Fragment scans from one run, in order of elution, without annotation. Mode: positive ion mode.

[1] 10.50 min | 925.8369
strong (>30%): 577.5156 578.5197 601.5156 602.5196 604.5341 626.5191 908.7730
medium (5-30%): 313.2723 576.5029 603.5322 625.5158 628.5354 652.5349 656.5636

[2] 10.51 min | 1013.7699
strong (>30%): 195.0354 1013.7642
medium (5-30%): 931.7634
weak (<5%): 116.9677 744.6422 906.7538 956.7693

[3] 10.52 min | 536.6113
strong (>30%): 536.6082
medium (5-30%): 534.8983
weak (<5%): 284.3309

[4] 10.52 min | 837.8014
strong (>30%): 537.4841 538.4883 550.4883 563.4998 564.5034 566.5184 578.5187
medium (5-30%): 549.4854 551.4999 552.5040 565.5159 577.5151 591.5309 592.5339

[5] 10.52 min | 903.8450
strong (>30%): 602.5185 603.5229 604.5279 605.5377 606.5401 886.7797
medium (5-30%): 577.5088 578.5153 579.5223 580.5244 629.5377 630.5446 631.5516 632.5547

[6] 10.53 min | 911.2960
strong (>30%): 905.7485 911.3073
medium (5-30%): 603.5410 606.8445 607.8310 607.8586 608.8630 609.8607 610.8713 611.8726 612.8839 623.4991 829.7244
weak (<5%): 613.8994

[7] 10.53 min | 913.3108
strong (>30%): 577.5175 589.5140 590.5158 603.5303 604.5357 613.5151 913.3116
medium (5-30%): 578.5210 608.8596 609.8627 610.8693 614.5198 627.5302 896.7750

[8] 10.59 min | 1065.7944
strong (>30%): 195.0344 907.7734 1065.7885
weak (<5%): 116.9687 207.0860 603.5011 871.7086 877.7569 881.7441 882.7377 883.6143 1007.8318

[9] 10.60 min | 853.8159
strong (>30%): 552.5035 553.5085 554.5112 578.5209 579.5237 580.5270
medium (5-30%): 551.4971 577.5154
weak (<5%): 550.4870 581.5362 582.5429 607.5547 608.5578 836.7596

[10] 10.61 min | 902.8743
strong (>30%): 603.5283
medium (5-30%): 265.2524 339.2894 575.5005 601.6017 604.5649 604.9305 605.1390 605.3298 605.5176 631.5613 885.7831 899.9205
weak (<5%): 604.5903

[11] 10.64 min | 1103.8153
strong (>30%): 195.0369 909.7750 1103.8113
medium (5-30%): 908.7722
weak (<5%): 116.9689 217.0203 902.8210 907.7714

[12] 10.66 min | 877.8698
strong (>30%): 577.5120 578.5152 603.5283 604.5316
medium (5-30%): 265.2522 552.5031 575.4995 576.5027 605.5476 606.5477 860.7712 874.9824
weak (<5%): 551.4996 580.5291

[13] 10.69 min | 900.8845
strong (>30%): 577.5172 601.5168
medium (5-30%): 289.2537 339.2886 575.4987 579.5342 599.5010 603.5334 627.5299 629.5483 883.7699
weak (<5%): 271.2427 313.2730 551.5053

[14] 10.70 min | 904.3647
strong (>30%): 603.5312 604.5345 605.5391
medium (5-30%): 577.5170 578.5212 579.5235 606.5510 630.5513 886.7915
weak (<5%): 265.2535 602.5198 629.5477 631.5574 887.7958

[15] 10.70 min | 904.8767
strong (>30%): 603.5305 604.5330 605.5358
medium (5-30%): 577.5142 578.5203 579.5236 602.5201 606.5532 607.5521 630.5508 631.5549 887.7930
weak (<5%): 629.5463 633.5693

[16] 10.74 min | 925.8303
strong (>30%): 577.5130 589.5131 591.5261 602.5210 603.5277 605.5427 617.5454
medium (5-30%): 563.4974 565.5170 575.5049 604.5319 619.5561 626.5268 908.7740

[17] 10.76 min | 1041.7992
strong (>30%): 195.0353 959.7951 1041.7939
weak (<5%): 116.9691

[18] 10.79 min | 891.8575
strong (>30%): 591.5314 592.5347 603.5321 604.5352
medium (5-30%): 566.5199 577.5154 578.5204 589.5154 590.5201 605.5479 606.5519 617.5476 618.5510 874.7904

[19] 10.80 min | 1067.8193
strong (>30%): 195.0361 985.8180 1067.8074
medium (5-30%): 744.6396 909.7784
weak (<5%): 116.9695 602.5336 743.6541 744.6809 767.6525 768.6461 796.6795 879.7936 1050.9099

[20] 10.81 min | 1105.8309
strong (>30%): 195.0363 1105.8295
medium (5-30%): 910.7872 911.7894
weak (<5%): 116.9685 883.7477

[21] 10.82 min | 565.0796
strong (>30%): 371.0534
medium (5-30%): 195.0361 310.9961 329.0049 565.0830
weak (<5%): 116.9691 268.9488 353.0434

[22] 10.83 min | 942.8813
strong (>30%): 591.5313 605.5469 617.5472 643.5619 655.5618 925.8167
medium (5-30%): 603.5312 615.5319 619.5619 629.5474 631.5617 641.5463 669.5753 907.8073

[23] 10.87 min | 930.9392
strong (>30%): 603.5297 631.5604 913.8169
medium (5-30%): 265.2543 339.2904 575.5031 577.5171 605.5452 629.5473 633.2108 633.5908 657.5790 659.5957 927.8573

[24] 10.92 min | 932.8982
strong (>30%): 604.5355 605.5399 606.5513 607.5537 630.5505 631.5579 632.5651 633.5682
medium (5-30%): 579.5250 603.5310 629.5471 658.5815 659.5848 915.8226

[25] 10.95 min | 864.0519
strong (>30%): 563.5148 564.5247 590.5549
medium (5-30%): 563.5406 564.6405 576.5102 577.5157 578.5076 578.5273 589.5064 589.5563 592.5437 604.5317 846.7670

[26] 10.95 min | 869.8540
strong (>30%): 580.5366 581.5393 582.5422
medium (5-30%): 579.5318

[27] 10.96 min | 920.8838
strong (>30%): 604.5370 605.5409 619.5612 620.5685 621.5717
medium (5-30%): 592.5361 593.5398 603.5339 606.5500 607.5542 618.5518 632.5681 633.5695 647.5850

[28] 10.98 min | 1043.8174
strong (>30%): 195.0363 1043.8099
medium (5-30%): 961.8111
weak (<5%): 116.9684

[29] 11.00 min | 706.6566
strong (>30%): 369.3509 383.3665
medium (5-30%): 184.0746 301.2857 689.6242
weak (<5%): 149.1298 161.1309 189.1626 233.2326 243.2140 287.2704 307.2650 313.2858 647.5696

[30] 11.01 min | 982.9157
strong (>30%): 605.5474 631.5629 655.5640 659.5942 683.5941 965.8475
medium (5-30%): 577.5179 603.5322 627.5323 629.5471 657.5790 681.5792 709.6094 947.8353

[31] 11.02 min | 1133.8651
strong (>30%): 195.0356 1133.8560
medium (5-30%): 939.8246
weak (<5%): 116.9688 938.8087 975.8260 987.8234

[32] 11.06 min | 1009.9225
strong (>30%): 632.5672 686.6139 709.6097 710.6136 992.8683
medium (5-30%): 603.5319 604.5368 628.5368 631.5640 658.5818 682.5817 684.6005 685.6096 974.8553

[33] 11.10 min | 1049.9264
strong (>30%): 964.8301 1049.9138
weak (<5%): 59.0638 855.7355 989.8238 991.8431

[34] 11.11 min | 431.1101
strong (>30%): 195.0364 237.0832
medium (5-30%): 116.9686 431.1115
weak (<5%): 134.9794

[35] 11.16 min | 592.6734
strong (>30%): 592.6685
medium (5-30%): 590.7760
weak (<5%): 284.3315 340.3929

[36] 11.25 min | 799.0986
strong (>30%): 217.0179 411.0452 605.0715
medium (5-30%): 369.3508 799.0968
weak (<5%): 393.0357 587.0627

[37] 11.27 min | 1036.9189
strong (>30%): 1036.9176
medium (5-30%): 713.6373 737.6383 1019.8910
weak (<5%): 627.5302 653.5440 655.5633 659.5928 681.5752 685.6093 687.6226 709.6104 711.6210 1001.8829

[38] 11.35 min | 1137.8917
strong (>30%): 195.0364 1137.8885
weak (<5%): 116.9694 965.8396 991.8727 992.8684

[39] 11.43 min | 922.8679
strong (>30%): 922.8714
medium (5-30%): 537.4857 621.5793 635.5948 649.6093 663.6272
weak (<5%): 509.4583 523.4679 551.5031 565.5178 579.5356 593.5525 607.5688 677.6414

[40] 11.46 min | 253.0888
strong (>30%): 59.0635 116.9687 195.0363
medium (5-30%): 134.9789 253.0894
weak (<5%): 88.9373 114.9528 152.9886

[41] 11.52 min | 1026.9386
strong (>30%): 1026.9341
medium (5-30%): 615.5336 629.5444 701.6400 727.6541 1009.9053
weak (<5%): 601.5188 603.5335 643.5598 675.6263 713.6382 715.6521 729.6588 941.8515

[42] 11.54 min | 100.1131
strong (>30%): 55.0576 83.0875 100.1138
weak (<5%): 53.0420

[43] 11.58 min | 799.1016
strong (>30%): 217.0177 411.0453 605.0709
medium (5-30%): 799.0969
weak (<5%): 393.0352 587.0592

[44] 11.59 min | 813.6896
strong (>30%): 184.0734 813.6781
medium (5-30%): 619.6885 621.7092
weak (<5%): 217.0198 620.7073 628.5075 628.5292 728.5195 754.5564 795.6887 796.5328 810.9771 811.0506

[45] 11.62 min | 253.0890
strong (>30%): 59.0633 116.9686 195.0365
medium (5-30%): 134.9790 253.0902
weak (<5%): 88.9377 114.9525 193.0018

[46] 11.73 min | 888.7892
strong (>30%): 888.7932
medium (5-30%): 589.5134 603.5292 620.7039
weak (<5%): 59.0638 563.4976 577.5161 589.5914 591.5324 601.5140 615.5287 617.5453 617.6190 871.7712

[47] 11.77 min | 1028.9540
strong (>30%): 729.6714 1028.9508
medium (5-30%): 603.5280
weak (<5%): 589.5137 617.5457 629.5463 631.5604 675.6207 701.6387 703.6584 715.6540 741.6702 743.6891 1011.9263

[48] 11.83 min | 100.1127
strong (>30%): 55.0576 83.0877 100.1146
weak (<5%): 53.0423

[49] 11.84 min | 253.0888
strong (>30%): 59.0635 116.9688 195.0363
medium (5-30%): 134.9788 253.0895
weak (<5%): 88.9377 114.9525 152.9902 193.0039

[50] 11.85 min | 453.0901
strong (>30%): 259.0644
medium (5-30%): 217.0177 453.0916

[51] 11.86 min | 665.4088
strong (>30%): 665.4175
medium (5-30%): 217.0162 300.3268 301.3288 411.0350 411.0457 550.4866 634.7155 656.9036
weak (<5%): 89.0641 133.0841 221.1407 634.6873 656.9325

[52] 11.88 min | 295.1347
strong (>30%): 116.9687 195.0363 237.0831
medium (5-30%): 134.9786
weak (<5%): 152.9903 196.0397 295.1355

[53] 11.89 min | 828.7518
strong (>30%): 369.3507 592.6708 634.7178
weak (<5%): 161.1303 237.0819 811.7355

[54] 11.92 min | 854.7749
strong (>30%): 369.3499
medium (5-30%): 648.7335
weak (<5%): 175.1457 243.2135 581.5392 648.6894 837.7482

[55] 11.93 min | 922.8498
strong (>30%): 623.5758 649.5881 922.8507
medium (5-30%): 367.3360 369.3488 577.5148 621.5566 651.6079
weak (<5%): 201.1609 487.4513 501.4761 623.5223 837.6773

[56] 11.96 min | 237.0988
strong (>30%): 116.9688 195.0367
medium (5-30%): 88.9380 114.9527 134.9790
weak (<5%): 152.9894

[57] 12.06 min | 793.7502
strong (>30%): 793.7481
medium (5-30%): 59.0625 521.4550
weak (<5%): 369.3410 520.4391 522.4547 544.9757 604.5140 608.5582 652.5329 652.5609 735.5368 735.5847 749.4968

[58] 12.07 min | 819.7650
strong (>30%): 648.7393 649.7441 761.5798 819.7636
medium (5-30%): 59.0630 547.4673 548.4689 548.4926 575.5156 576.4972 634.5823 649.7828 732.5562 760.6888

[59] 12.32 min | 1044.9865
strong (>30%): 1044.9797
medium (5-30%): 603.5300 631.5626 717.6716 745.7018
weak (<5%): 577.5159 633.5742 659.5902 689.6395 719.6824 743.6919 771.7243 773.7406 1027.9615

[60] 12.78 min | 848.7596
strong (>30%): 549.4858 848.7645
medium (5-30%): 575.5001 577.5159 603.5323
weak (<5%): 547.4683 551.5003 576.5014 831.7379

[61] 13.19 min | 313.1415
strong (>30%): 91.0555 149.0231
medium (5-30%): 59.0628 105.0297 187.0318 205.0863 226.9888 256.1020 269.0365 284.0934 295.0883 296.1958 313.1439
weak (<5%): 267.0928

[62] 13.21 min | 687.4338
strong (>30%): 687.4287
medium (5-30%): 239.0010 433.0274 627.0538 678.9145
weak (<5%): 89.0607 133.0851 177.1105 217.0186 221.1395 393.0292 432.0922 609.0575 627.1216

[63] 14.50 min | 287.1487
strong (>30%): 113.0593 116.9682 227.0330 270.2799 287.1500
medium (5-30%): 59.0635 104.9910 106.9651 146.9147 166.9940 193.0023 194.9996 252.2056 270.2134

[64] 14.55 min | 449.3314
strong (>30%): 59.0627
medium (5-30%): 116.9687 195.0362 196.0400 197.0404 217.0157 238.9985 254.9881 255.0933 272.9781 278.9897 361.0305 388.9868
weak (<5%): 388.9357

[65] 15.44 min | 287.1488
strong (>30%): 113.0597 116.9686 287.1500
medium (5-30%): 59.0629 104.9917 106.9665 139.0027 146.9115 166.9644 193.0012 227.0433 252.9692 270.2129 270.2800

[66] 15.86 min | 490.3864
strong (>30%): 100.1133 195.0359 237.0821 238.0857 490.3848
medium (5-30%): 83.0867 116.9680 196.0391 296.1418 429.9941 432.1089 473.2670
weak (<5%): 295.1357 427.0127

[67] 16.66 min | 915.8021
strong (>30%): 915.8052
medium (5-30%): 59.0632
weak (<5%): 195.0328 217.0145 253.0854 721.4736 721.5043 721.5308 782.5624 855.7313

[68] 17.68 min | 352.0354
strong (>30%): 232.9821 293.0048
medium (5-30%): 146.8735 148.8896 250.9902 292.0224 311.0139 352.0396
weak (<5%): 59.0614 186.9968 237.0845 269.9463 270.0007 291.9625

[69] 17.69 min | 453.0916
strong (>30%): 217.0173 259.0645
medium (5-30%): 453.0913

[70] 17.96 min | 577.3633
strong (>30%): 577.3646
medium (5-30%): 89.0611 133.0872 177.1122 221.1357 568.8518
weak (<5%): 195.0328 199.1248 243.1528 265.1688 353.2131 397.2524 560.3409 575.5245

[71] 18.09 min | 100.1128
strong (>30%): 55.0573 83.0871 100.1133
weak (<5%): 53.0417

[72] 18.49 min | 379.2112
strong (>30%): 214.9535 258.9586
medium (5-30%): 154.9327 172.9426 196.9429 216.9487 232.9632 256.9641 257.0004 275.0133 276.9670 319.0040
weak (<5%): 149.0225 257.9695

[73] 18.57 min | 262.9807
strong (>30%): 82.9991 101.0093 143.0194 143.0555 203.0768 203.1128 262.9822
medium (5-30%): 98.9760 101.9498 104.9927 161.0312 161.0663 162.0085 203.0383

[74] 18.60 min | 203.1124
strong (>30%): 82.9987 101.0093 143.0554
medium (5-30%): 111.0056 119.0191 142.9798 143.0186 155.0809 161.0277 161.0664 161.0981 167.0775 185.0896 203.1111

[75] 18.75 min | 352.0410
strong (>30%): 148.8894 232.9839 293.0041
medium (5-30%): 146.8724 231.9320 250.9962 274.9356 292.0200 311.0081 352.0427
weak (<5%): 190.8919 310.0263 310.9786 335.2585

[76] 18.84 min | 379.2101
strong (>30%): 214.9537 258.9635
medium (5-30%): 149.0237 154.9325 172.9426 196.9426 232.9635 256.9639 256.9993 275.0118 276.9666 319.0013
weak (<5%): 257.9668 318.9729

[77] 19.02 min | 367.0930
strong (>30%): 59.0629 309.0393 367.0920
medium (5-30%): 263.0166 280.0964 340.0835
weak (<5%): 195.0373 220.9699 246.9430 307.9750

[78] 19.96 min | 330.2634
strong (>30%): 91.0552 149.0230 313.1423
medium (5-30%): 205.0865 239.0683 277.2162 295.2248 313.2381 330.2635
weak (<5%): 95.0869 121.1006 165.1271 185.1170 211.1306

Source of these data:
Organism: Homo sapiens
Material: cultured liver cells
Method: positive mode QTOF
Strain: Huh-7
Dataset: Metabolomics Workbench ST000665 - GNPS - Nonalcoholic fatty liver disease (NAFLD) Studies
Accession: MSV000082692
